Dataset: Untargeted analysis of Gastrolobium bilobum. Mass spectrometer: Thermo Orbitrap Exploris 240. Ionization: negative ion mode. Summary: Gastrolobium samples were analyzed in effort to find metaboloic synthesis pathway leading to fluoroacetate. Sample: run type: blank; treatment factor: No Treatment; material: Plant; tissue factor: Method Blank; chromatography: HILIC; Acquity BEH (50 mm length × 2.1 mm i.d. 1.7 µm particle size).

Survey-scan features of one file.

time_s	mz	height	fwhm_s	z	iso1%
215	160.0377	3.2e4	3	-	-
215	136.8947	3.1e4	5	-	-
215	197.8080	1.2e5	7	-	-
215	237.8171	3.4e4	2	-	-
215	391.8710	3.1e4	2	-	-
215	79.0176	5.0e4	4	-	-
215	199.8903	3.8e4	6	-	-
215	294.8966	3.2e4	3	-	-
215	345.8823	3.2e4	3	-	-
216	208.8250	4.1e4	14	-	-
216	161.0456	3.4e4	4	-	-
216	112.9993	3.2e4	2	-	-
216	193.9267	3.3e4	2	-	-
216	318.7373	3.1e4	3	-	-
216	332.8466	4.2e4	4	-	-
216	174.9263	3.1e4	4	-	-
216	366.7845	2.6e4	3	-	-
216	99.9258	9.0e4	2	-	-
216	392.8377	3.7e4	5	-	-
216	182.9193	3.0e4	3	-	-
216	199.8051	6.0e4	3	-	-
216	200.8523	4.8e4	2	-	-
216	308.7508	3.3e4	1	-	-
216	232.7932	3.1e4	1	-	-
216	108.9356	3.0e4	3	-	-
216	288.8368	2.6e4	2	-	-
216	91.0134	3.3e4	1	-	-
217	234.7907	3.7e4	4	-	-
217	360.8810	3.3e4	2	-	-
217	339.2001	2.9e4	6	-	-
217	298.8073	3.5e4	1	-	-
217	173.8288	2.7e4	1	-	-
217	237.8392	3.5e4	2	-	-
217	222.8408	4.6e4	3	-	-
217	227.0595	5.9e4	2	-	-
217	96.0203	4.4e4	5	-	-
217	203.0882	3.2e4	1	-	-
217	82.0285	3.1e4	2	-	-
217	285.8415	4.2e4	1	-	-
217	121.0394	3.4e4	5	-	-
